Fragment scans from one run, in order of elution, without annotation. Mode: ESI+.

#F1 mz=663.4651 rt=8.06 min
{663.4650(100); 343.2258(2); 80.9495(1); 310.7594(1); 344.2235(1)}

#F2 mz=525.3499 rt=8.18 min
{525.3502(100); 522.5959(12); 375.1747(12); 449.2866(9); 273.1826(9); 469.3282(8); 361.2371(8); 523.5992(6); 523.2936(5); 123.0390(5)}

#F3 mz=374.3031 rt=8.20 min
{374.3029(100); 120.0811(15); 283.2641(5); 80.9479(4)}

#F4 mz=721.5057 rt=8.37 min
{721.5082(100); 80.9482(2)}

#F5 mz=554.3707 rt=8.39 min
{554.3715(100); 551.6312(13); 552.6353(4); 177.0881(3); 340.3203(2); 283.2684(2); 552.3591(2); 551.3085(2); 550.6208(2)}

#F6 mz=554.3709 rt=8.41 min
{554.3710(100); 551.6326(17); 283.2607(3); 340.3192(3); 361.2281(2); 439.2307(1); 552.6371(1); 123.1147(1); 551.2679(1); 550.6287(1)}

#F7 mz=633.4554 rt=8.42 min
{633.4559(100); 519.2621(4); 631.4516(3); 353.2660(2); 339.2513(2); 317.2111(2)}

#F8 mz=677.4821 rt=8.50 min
{677.4818(100); 343.2269(2)}

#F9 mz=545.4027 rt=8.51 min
{545.4017(100); 543.3979(4); 343.2141(3); 494.0030(3)}

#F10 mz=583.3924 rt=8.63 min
{583.3924(100); 389.2477(3); 581.3647(2)}

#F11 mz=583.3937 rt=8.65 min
{583.3933(100); 489.2910(1); 581.3747(1); 198.8637(1); 311.2910(1)}

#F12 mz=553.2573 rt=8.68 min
{553.2555(100); 550.6298(79); 551.6336(42); 419.1860(8); 80.9482(4)}

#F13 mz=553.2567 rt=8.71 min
{550.6287(100); 553.2577(72); 551.6313(71); 361.2350(6); 298.3461(6); 419.1831(5)}

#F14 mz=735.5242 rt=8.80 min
{735.5266(100); 197.0777(4)}

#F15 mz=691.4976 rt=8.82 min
{691.4947(100); 690.0847(3)}

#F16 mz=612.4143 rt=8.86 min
{612.4153(100); 609.3466(16); 609.3929(9); 610.3438(8); 283.2645(7); 181.0817(5); 209.0803(4); 223.0925(4); 301.2086(3); 610.3945(3)}

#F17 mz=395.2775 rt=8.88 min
{395.2776(100); 229.1803(17); 189.0056(15); 173.0093(15); 174.9913(15); 201.1485(13); 184.9858(10); 170.9946(10); 158.9937(9); 167.0369(9)}

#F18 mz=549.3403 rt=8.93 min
{549.3393(100); 489.3184(24); 377.1927(22); 437.2139(16); 225.0759(11); 546.3774(10); 490.3230(8); 513.3550(8); 378.1959(7); 265.0696(5)}

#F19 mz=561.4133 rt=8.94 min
{559.4198(100); 561.4120(92); 559.1329(81); 339.2514(15); 281.1718(8); 310.3127(8); 283.1898(6); 181.0863(6); 337.2360(6); 165.0546(6)}

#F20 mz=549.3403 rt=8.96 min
{549.3418(100); 489.3208(26); 377.1945(23); 437.2139(21); 513.3572(18); 547.3729(18); 546.3826(15); 355.0672(14); 225.0748(13); 299.0605(11)}

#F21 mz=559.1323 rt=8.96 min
{559.1328(100); 357.0703(8); 281.1707(3); 355.0683(3); 358.0711(3); 301.0602(2); 225.0555(2); 224.0630(2); 299.0655(2); 287.0062(2)}

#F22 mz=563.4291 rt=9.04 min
{339.2515(100); 563.4305(24); 340.2549(22); 247.1687(12); 561.1252(6); 560.1329(5); 561.4121(5); 282.2795(4)}

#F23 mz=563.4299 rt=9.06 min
{339.2499(100); 563.4286(35); 340.2548(27); 561.4080(12); 247.1683(12); 310.3099(8); 282.2783(8); 561.1345(7); 560.1378(7); 248.1712(6)}

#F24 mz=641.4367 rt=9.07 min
{641.4344(100); 283.2625(11); 311.2964(7); 284.2649(5); 638.6117(3); 121.0163(2); 607.3911(2); 639.4739(2); 162.0140(2); 175.1352(2)}

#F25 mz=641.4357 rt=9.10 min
{641.4359(100); 311.2968(5); 283.2654(4); 607.3936(2); 312.2974(2); 638.6120(2); 283.1144(2); 639.6074(1); 209.0801(1); 325.1627(1)}

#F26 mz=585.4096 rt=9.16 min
{361.2324(100); 362.2379(23); 583.5509(18); 585.4109(14); 287.1647(13); 305.1738(12); 369.3518(10); 209.0757(8); 583.4065(7); 147.0027(6)}

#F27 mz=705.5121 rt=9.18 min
{705.5139(100); 329.1585(7); 607.4009(6); 256.8233(6); 249.1427(5); 197.0794(5)}

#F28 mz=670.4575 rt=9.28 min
{670.4570(100); 311.2949(5); 312.2973(5); 181.0845(3); 283.2621(2); 133.0998(2)}

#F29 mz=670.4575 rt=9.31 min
{670.4579(100); 311.2943(3); 117.0930(2); 283.2667(2); 284.2688(2); 267.1208(1); 223.0912(1); 505.3216(1); 256.8188(1); 359.1836(1)}

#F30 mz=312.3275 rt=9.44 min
{312.3264(100); 116.1067(8); 102.0908(6); 181.0858(5); 268.2984(5); 144.1406(4); 310.3120(4)}

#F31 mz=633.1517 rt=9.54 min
{633.1517(100); 357.0676(13); 355.0725(5); 223.0645(5); 225.0606(4); 301.0609(4); 358.0682(4); 287.0088(3); 373.1017(3); 285.0087(3)}

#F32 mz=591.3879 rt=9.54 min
{591.3888(100); 355.0714(27); 285.0090(23); 479.2610(23); 239.0925(17); 299.0601(17); 589.4291(17); 356.0667(13); 123.0414(12); 149.0449(11)}

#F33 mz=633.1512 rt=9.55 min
{633.1509(100); 357.0674(11); 356.0712(6); 223.0644(6); 355.0692(6); 358.0660(5); 285.0101(4); 286.0115(4); 300.0653(4); 299.0676(4)}

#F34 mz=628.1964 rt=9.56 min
{355.0713(100); 223.0636(59); 299.0628(45); 285.0103(34); 356.0718(34); 225.0416(22); 371.1036(21); 267.0009(19); 357.0659(19); 281.0515(16)}

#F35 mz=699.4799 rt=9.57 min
{699.4777(100); 384.3245(32); 401.3542(19); 665.5989(9); 385.3279(6); 666.6041(4); 402.3514(4); 311.2939(4); 223.0994(3); 397.1876(3)}

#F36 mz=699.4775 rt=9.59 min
{699.4759(100); 384.3264(22); 401.3561(14); 665.6017(11); 385.3333(9); 80.9486(8); 355.2997(7); 181.0834(7); 311.2936(6); 211.0957(5)}

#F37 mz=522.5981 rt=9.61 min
{522.6000(100); 80.9511(5); 298.3508(3); 177.0873(3); 279.1519(2)}

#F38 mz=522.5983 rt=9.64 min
{522.5999(100); 298.3468(5); 184.8881(4); 507.4117(3)}

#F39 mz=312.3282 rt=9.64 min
{312.3272(100); 123.0800(6); 88.0790(5); 179.0692(4); 310.3110(4)}

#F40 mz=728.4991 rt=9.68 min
{728.5001(100); 196.8644(5); 342.7691(5)}

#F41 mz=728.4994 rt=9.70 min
{728.4966(100); 197.0802(4); 123.0419(3); 237.1120(3); 284.8135(3); 447.2932(3); 685.4370(2); 335.2114(2)}

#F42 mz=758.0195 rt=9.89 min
{758.0219(100); 181.0841(6); 196.8629(6); 198.8601(5); 446.7140(5); 253.1128(5)}

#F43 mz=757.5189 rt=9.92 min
{757.5199(100); 284.8140(2)}

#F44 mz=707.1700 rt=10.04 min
{707.1713(100); 357.0683(12); 355.0714(8); 356.0719(8); 223.0636(6); 361.0280(5); 299.0635(4); 301.0598(4); 359.0316(4); 285.0123(4)}

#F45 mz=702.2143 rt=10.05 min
{355.0711(100); 223.0646(42); 299.0627(41); 359.0298(33); 285.0114(28); 356.0721(27); 429.0894(23); 341.0187(22); 371.1029(22); 281.0519(21)}

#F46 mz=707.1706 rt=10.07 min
{707.1694(100); 357.0683(10); 355.0707(9); 223.0612(7); 356.0708(4); 360.0305(4); 361.0284(3); 341.0166(3); 286.0112(3); 429.0945(3)}

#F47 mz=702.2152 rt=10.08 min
{355.0707(100); 223.0645(60); 356.0730(43); 359.0298(43); 299.0635(43); 371.1041(38); 285.0114(31); 341.0194(30); 429.0885(27); 281.0515(21)}

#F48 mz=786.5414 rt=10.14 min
{786.5385(100); 80.9479(7); 284.8150(6); 223.0983(4); 344.7683(4); 563.3778(3)}

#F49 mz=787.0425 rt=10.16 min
{787.0426(100); 284.8148(9); 181.0808(6)}

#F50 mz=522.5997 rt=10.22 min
{522.6003(100); 193.1267(4); 519.2630(4); 123.1158(4); 137.0605(4); 353.1907(3)}

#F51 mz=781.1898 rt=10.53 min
{781.1891(100); 357.0654(10); 355.0725(9); 299.0641(6); 359.0281(5); 361.0265(5); 356.0662(4); 223.0623(4); 358.0649(3); 360.0324(3)}

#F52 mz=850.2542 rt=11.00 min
{355.0709(100); 371.1016(36); 299.0630(34); 356.0700(34); 359.0288(24); 341.0183(21); 429.0907(19); 223.0641(19); 357.0673(19); 281.0526(16)}

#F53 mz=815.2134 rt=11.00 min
{355.0711(100); 299.0635(56); 239.0956(34); 356.0710(27); 357.0657(24); 221.0861(24); 359.0294(24); 281.0525(22); 415.0389(20); 225.0438(17)}

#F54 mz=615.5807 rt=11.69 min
{615.5829(100); 613.5523(11); 329.1557(9); 197.0764(8); 179.0679(6); 123.0433(6); 137.0558(6); 209.0812(5); 179.1060(5); 181.0856(4)}

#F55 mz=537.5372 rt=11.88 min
{282.2805(100); 299.3061(21); 283.2837(19); 281.2962(17); 300.3109(5)}

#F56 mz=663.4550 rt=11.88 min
{495.2684(100); 551.3306(67); 607.3942(41); 496.2706(31); 439.2062(27); 552.3341(25); 608.3954(13); 663.4579(12); 440.2065(9); 497.2755(8)}

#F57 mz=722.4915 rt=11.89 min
{685.4373(100); 686.4406(27); 551.3294(12); 495.2650(9); 607.3901(7); 663.4531(6)}

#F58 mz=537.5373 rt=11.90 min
{282.2805(100); 283.2833(21); 299.3064(17); 281.2955(16); 300.3106(5)}

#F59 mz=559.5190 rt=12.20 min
{559.5194(100); 123.0424(7); 211.0936(6); 557.4366(6); 197.0802(6); 223.0919(5); 255.1206(5); 557.4888(5); 271.1206(4); 325.1714(4)}

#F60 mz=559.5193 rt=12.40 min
{559.5205(100); 123.0414(17); 181.0863(9); 237.1104(7); 197.0790(7); 209.0773(6); 137.0585(5); 557.4919(5); 90.9760(5); 177.0885(5)}

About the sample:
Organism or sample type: Homo sapiens
MS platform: maXis
Preparation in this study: C18 reversed-phase UPLC coupled to a Bruker Daltonics maXis Impact QTOF mass spectrometer for untargeted metabolomics.
Method: C18 RP-UPLC, Bruker maXis Impact
Title: ONR Fecal match - ONR Plasma match
MassIVE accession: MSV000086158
